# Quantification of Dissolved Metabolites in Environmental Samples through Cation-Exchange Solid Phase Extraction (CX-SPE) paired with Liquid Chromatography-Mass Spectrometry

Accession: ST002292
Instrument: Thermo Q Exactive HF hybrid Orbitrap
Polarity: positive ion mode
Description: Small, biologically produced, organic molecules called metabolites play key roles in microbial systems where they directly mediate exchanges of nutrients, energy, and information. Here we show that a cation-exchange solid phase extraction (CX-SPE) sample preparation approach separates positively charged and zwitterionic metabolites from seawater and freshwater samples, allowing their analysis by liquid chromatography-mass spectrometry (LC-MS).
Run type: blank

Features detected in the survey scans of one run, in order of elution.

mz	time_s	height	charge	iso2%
191.143	254	1.6e4	-	-
289.248	254	1.5e4	-	-
304.175	254	1.5e4	-	-
251.223	254	1.4e4	-	-
108.081	255	1.5e4	-	-
162.055	256	1.9e4	-	-
354.051	257	2.0e4	-	-
318.300	257	2.3e4	-	-
227.279	257	2.2e4	-	-
195.088	257	2.2e4	-	-
416.021	257	2.0e4	-	-
141.102	257	2.0e4	-	-
88.022	257	1.9e4	-	-
82.945	257	1.9e4	-	-
370.186	257	1.8e4	-	-
198.112	257	1.8e4	-	-
352.321	257	1.5e4	-	-
166.080	257	1.3e4	-	-
68.462	257	1.3e4	-	-
246.243	258	4.4e4	-	-
144.927	258	3.1e4	-	-
146.081	258	2.8e4	-	-
227.183	258	2.3e4	-	-
137.082	258	2.2e4	-	-
388.254	258	1.8e4	-	-
289.176	258	1.8e4	-	-
256.264	258	1.7e4	-	-
113.084	258	1.4e4	-	-
164.093	259	1.8e4	-	-
406.204	260	1.7e4	-	-
352.259	260	1.5e4	-	-
212.164	260	1.4e4	-	-
294.133	261	1.8e4	-	-
370.233	261	1.4e4	-	-
212.899	262	2.0e4	-	-
179.118	262	2.0e4	-	-
100.051	262	1.8e4	-	-
299.160	262	1.8e4	-	-
240.142	262	1.7e4	-	-
242.284	262	1.7e4	-	-
165.139	262	1.5e4	-	-
126.077	263	3.4e4	-	-
230.118	263	1.7e4	-	-
316.175	263	1.7e4	-	-
210.185	263	1.6e4	-	-
170.129	263	1.5e4	-	-
138.055	263	1.3e4	-	-
246.133	265	1.7e4	-	-
286.201	265	1.5e4	-	-
214.180	265	1.3e4	-	-
86.097	265	1.2e4	-	-
108.081	266	2.0e4	-	-
149.014	266	2.0e4	-	-
240.233	266	1.4e4	-	-
283.165	267	2.0e4	-	-
345.181	267	1.9e4	-	-
108.068	267	1.5e4	-	-
164.082	267	1.4e4	-	-
344.228	267	1.3e4	-	-
136.971	268	1.7e4	-	-
155.081	269	2.6e4	-	-
613.245	270	2.1e4	-	-
536.165	270	2.1e4	-	-
185.129	270	1.8e4	-	-
370.186	270	1.8e4	-	-
445.666	270	1.7e4	-	-
164.093	270	1.5e4	-	-
310.310	270	1.3e4	-	-
167.118	271	1.8e4	-	-
474.144	272	3.3e4	-	-
131.082	272	1.9e4	-	-
94.053	274	1.9e4	-	-
384.978	274	1.3e4	-	-
439.210	275	1.5e4	-	-
289.249	275	1.3e4	-	-
120.056	276	3.0e4	-	-
96.058	276	2.2e4	-	-
220.169	276	2.0e4	-	-
61.061	276	2.0e4	-	-
277.154	276	2.0e4	-	-
216.066	276	1.7e4	-	-
354.336	276	1.7e4	-	-
190.097	276	1.6e4	-	-
144.081	277	2.5e4	-	-
134.096	277	2.0e4	-	-
145.097	277	1.8e4	-	-
161.096	278	2.4e4	-	-
152.071	278	2.0e4	-	-
251.054	278	2.0e4	-	-
212.899	278	1.9e4	-	-
406.204	278	1.9e4	-	-
135.055	278	1.7e4	-	-
403.234	278	1.6e4	-	-
261.121	278	1.5e4	-	-
163.086	278	1.3e4	-	-
193.002	279	3.5e4	-	-
216.095	279	3.3e4	-	-
135.066	279	2.1e4	-	-
695.145	279	2.0e4	-	-
369.101	279	2.0e4	-	-
140.143	279	1.8e4	-	-
226.211	279	1.7e4	-	-
245.150	279	1.5e4	-	-
136.076	280	2.2e4	-	-
399.347	280	1.8e4	-	-
550.709	281	2.8e4	-	-
121.076	281	2.0e4	-	-
308.197	281	2.0e4	-	-
159.030	281	1.7e4	-	-
191.129	281	1.6e4	-	-
135.102	281	1.6e4	-	-
251.223	281	1.5e4	-	-
384.156	282	3.9e4	-	-
405.135	282	3.2e4	-	-
164.136	282	2.4e4	-	-
150.091	282	1.9e4	-	-
100.040	282	1.9e4	-	-
251.985	282	1.9e4	-	-
385.196	282	1.9e4	-	-
226.108	283	2.7e4	-	-
82.066	283	1.8e4	-	-
209.128	284	1.9e4	-	-
261.160	285	2.3e4	-	-
91.042	285	2.3e4	-	-
227.274	285	2.1e4	-	-
382.201	285	1.8e4	-	-
164.118	285	1.8e4	-	-
245.095	285	1.8e4	-	-
153.066	285	1.7e4	-	-
410.374	285	1.7e4	-	-
198.112	285	1.6e4	-	-
127.125	286	1.8e4	-	-
135.044	286	1.3e4	-	-
394.233	287	2.5e4	-	-
358.233	287	2.5e4	-	-
61.061	287	1.8e4	-	-
210.185	287	1.7e4	-	-
398.264	288	2.0e4	-	-
202.216	288	1.6e4	-	-
151.032	289	2.2e4	-	-
230.118	289	2.0e4	-	-
138.969	289	1.8e4	-	-
487.654	289	3.5e4	-	-
680.994	289	3.0e4	-	-
262.144	289	2.9e4	-	-
302.138	289	2.4e4	-	-
275.094	289	1.8e4	-	-
158.118	289	1.6e4	-	-
489.010	290	4.3e4	-	-
268.104	290	3.7e4	-	-
115.123	290	2.9e4	-	-
512.503	290	2.7e4	-	-
298.176	290	2.6e4	-	-
320.058	290	2.2e4	-	-
388.196	290	1.9e4	-	-
708.511	290	1.9e4	-	-
397.398	290	1.8e4	-	-
182.118	290	1.7e4	-	-
211.169	290	1.3e4	-	-
103.087	291	8.5e4	-	-
336.180	291	6.3e4	-	-
247.166	291	2.4e4	-	-
179.118	291	2.2e4	-	-
403.234	291	2.0e4	-	-
421.233	291	2.0e4	-	-
381.238	291	1.7e4	-	-
439.211	291	1.7e4	-	-
277.922	292	2.2e4	-	-
217.089	292	1.7e4	-	-
192.944	293	4.9e4	-	-
134.118	293	2.5e4	-	-
128.071	293	2.0e4	-	-
316.175	293	2.0e4	-	-
352.320	293	1.9e4	-	-
272.092	294	5.5e4	-	-
148.993	294	4.1e4	-	-
209.154	294	3.5e4	-	-
424.598	294	3.0e4	-	-
123.941	294	2.3e4	-	-
127.050	294	2.2e4	-	-
568.126	294	2.1e4	-	-
700.097	294	2.0e4	-	-
297.192	294	2.0e4	-	-
177.113	294	1.9e4	-	-
163.086	294	1.7e4	-	-
152.118	294	1.7e4	-	-
183.101	294	1.6e4	-	-
591.402	294	1.6e4	-	-
225.123	294	1.6e4	-	-
166.080	294	1.4e4	-	-
172.097	294	1.4e4	-	-
404.032	295	9.6e4	-	-
678.996	295	7.4e4	-	-
615.120	295	5.2e4	-	-
335.028	295	2.6e4	-	-
581.122	295	2.6e4	-	-
523.070	295	2.3e4	-	-
371.327	295	2.2e4	-	-
420.006	295	2.1e4	-	-
240.232	295	1.9e4	-	-
149.014	295	1.8e4	-	-
82.049	295	1.8e4	-	-
308.197	295	1.4e4	-	-
141.102	296	2.0e4	-	-
370.186	296	1.7e4	-	-
382.109	296	1.5e4	-	-
227.269	297	2.0e4	-	-
89.060	297	1.6e4	-	-
100.087	298	2.2e4	-	-
61.068	298	2.0e4	-	-
233.112	298	1.6e4	-	-
385.197	298	1.5e4	-	-
189.066	299	2.0e4	-	-
146.118	299	1.7e4	-	-
382.201	299	1.4e4	-	-
181.102	301	5.0e4	-	-
88.022	301	1.8e4	-	-
277.154	301	1.5e4	-	-
663.453	302	2.4e4	-	-
154.086	302	2.0e4	-	-
178.986	302	2.0e4	-	-
289.176	302	1.9e4	-	-
119.086	302	1.4e4	-	-
135.096	303	9.9e4	1	-
166.086	303	5.5e4	-	-
120.081	303	4.7e4	-	-
134.090	303	2.1e4	-	-
464.993	303	1.9e4	-	-
436.342	303	1.9e4	-	-
217.107	303	1.8e4	-	-
165.139	303	1.8e4	-	-
180.113	303	1.7e4	-	-
135.067	303	1.7e4	-	-
434.039	303	1.7e4	-	-
147.092	303	1.3e4	-	-
404.078	304	5.2e4	-	-
97.042	304	3.1e4	-	-
151.091	304	3.0e4	-	-
407.050	304	2.6e4	-	-
127.125	304	2.5e4	-	-
217.089	304	2.2e4	-	-
153.066	304	1.5e4	-	-
452.321	304	1.2e4	-	-
475.297	304	3.0e4	-	-
126.077	304	2.8e4	-	-
255.207	304	1.9e4	-	-
256.263	304	1.9e4	-	-
397.398	305	1.7e4	-	-
430.020	306	1.7e4	-	-
370.233	306	1.5e4	-	-
340.122	307	2.4e4	-	-
128.131	308	9.6e4	-	-
226.211	308	2.2e4	-	-
370.186	308	2.2e4	-	-
242.284	308	1.9e4	-	-
141.113	308	1.8e4	-	-
210.185	308	1.8e4	-	-
158.118	308	1.6e4	-	-
286.201	308	1.5e4	-	-
152.118	308	1.4e4	-	-
156.102	309	2.0e4	-	-
163.086	309	1.8e4	-	-
140.959	309	1.6e4	-	-
97.051	309	1.6e4	-	-
163.050	310	5.4e4	-	-
177.113	310	2.0e4	-	-
198.112	310	1.7e4	-	-
355.102	311	2.4e4	-	-
388.196	311	2.1e4	-	-
310.310	311	1.7e4	-	-
384.978	311	1.4e4	-	-
140.070	311	1.3e4	-	-
82.945	312	1.7e4	-	-
126.077	313	2.7e4	-	-
216.066	314	1.8e4	-	-
228.215	314	1.7e4	-	-
164.118	314	1.7e4	-	-
352.047	314	1.5e4	-	-
191.129	314	1.5e4	-	-
115.050	315	1.5e4	-	-
141.066	316	3.5e4	-	-
251.223	316	2.1e4	-	-
354.051	316	1.7e4	-	-
164.107	316	1.6e4	-	-
117.102	317	2.6e4	-	-
258.243	317	1.6e4	-	-
209.013	318	2.3e4	-	-
227.264	318	2.1e4	-	-
335.158	318	1.6e4	-	-
112.062	319	6.8e4	-	-
96.056	319	6.4e4	-	-
120.056	319	4.0e4	-	-
474.144	319	3.3e4	-	-
106.065	319	3.2e4	-	-
144.081	319	2.6e4	-	-
70.041	319	2.5e4	-	-
155.087	319	2.2e4	-	-
108.081	319	2.2e4	-	-
101.108	319	2.1e4	-	-
185.129	319	1.6e4	-	-
134.096	320	2.4e4	-	-
97.051	320	1.9e4	-	-
352.321	320	1.7e4	-	-
695.144	320	1.7e4	-	-
344.228	320	1.6e4	-	-
152.118	320	2.1e4	-	-
102.055	320	1.9e4	-	-
403.234	320	1.8e4	-	-
156.081	320	1.6e4	-	-
240.232	320	1.5e4	-	-
345.181	321	2.6e4	-	-
228.215	321	1.7e4	-	-
90.055	321	1.4e4	-	-
220.169	322	2.0e4	-	-
159.030	322	1.9e4	-	-
163.086	322	1.6e4	-	-
192.175	322	1.3e4	-	-
82.053	323	1.9e4	-	-
86.097	323	1.9e4	-	-
135.066	323	1.8e4	-	-
217.089	323	1.8e4	-	-
370.186	323	1.6e4	-	-
452.321	323	1.5e4	-	-
335.978	323	1.3e4	-	-
194.129	324	2.3e4	-	-
422.202	324	1.9e4	-	-
170.027	324	1.5e4	-	-
111.081	324	1.5e4	-	-
85.040	325	2.0e4	-	-
96.058	325	2.0e4	-	-
178.986	325	1.8e4	-	-
233.112	325	1.7e4	-	-
170.096	325	1.4e4	-	-
100.040	326	3.3e4	-	-
308.197	326	2.4e4	-	-
358.162	326	2.3e4	-	-
242.284	326	2.1e4	-	-
371.327	326	2.1e4	-	-
89.060	326	1.8e4	-	-
294.133	326	1.8e4	-	-
170.129	326	1.7e4	-	-
246.134	326	1.6e4	-	-
126.077	327	3.6e4	-	-
215.103	327	2.3e4	-	-
410.374	327	2.0e4	-	-
140.143	327	1.7e4	-	-
100.051	327	1.5e4	-	-
313.143	328	3.0e4	-	-
369.101	328	2.8e4	-	-
179.064	328	2.2e4	-	-
416.214	328	2.1e4	-	-
217.107	328	2.0e4	-	-
312.040	328	1.9e4	-	-
140.071	328	1.4e4	-	-
224.100	329	3.3e4	-	-
410.183	329	2.1e4	-	-
149.060	329	1.9e4	-	-
100.087	329	1.8e4	-	-
88.022	329	1.8e4	-	-
204.124	329	1.6e4	-	-
182.190	329	1.5e4	-	-
370.233	330	1.6e4	-	-
114.066	331	4.3e4	-	-
137.082	331	3.2e4	-	-
424.140	331	2.8e4	-	-
136.076	331	2.1e4	-	-
251.985	331	2.0e4	-	-
140.107	331	1.9e4	-	-
82.049	331	1.8e4	-	-
434.038	331	1.6e4	-	-
403.234	332	1.8e4	-	-
251.223	333	1.6e4	-	-
61.061	334	1.8e4	-	-
398.994	334	1.6e4	-	-
385.196	334	1.3e4	-	-
117.102	335	2.1e4	-	-
369.101	335	2.0e4	-	-
150.091	335	1.8e4	-	-
252.138	335	1.8e4	-	-
286.201	335	1.8e4	-	-
256.264	335	1.6e4	-	-
245.194	335	1.4e4	-	-
442.274	336	4.4e4	-	-
126.077	336	3.2e4	-	-
156.102	336	2.2e4	-	-
105.034	336	1.9e4	-	-
121.076	336	1.9e4	-	-
493.327	336	1.8e4	-	-
209.128	336	1.8e4	-	-
354.336	336	1.6e4	-	-
210.185	336	1.5e4	-	-
198.149	336	3.0e4	-	-
315.158	336	1.9e4	-	-
164.107	336	1.8e4	-	-
430.020	336	1.7e4	-	-
335.158	336	1.7e4	-	-
164.118	336	1.7e4	-	-
190.097	336	1.6e4	-	-
421.173	336	1.4e4	-	-
316.321	337	1.3e4	-	-
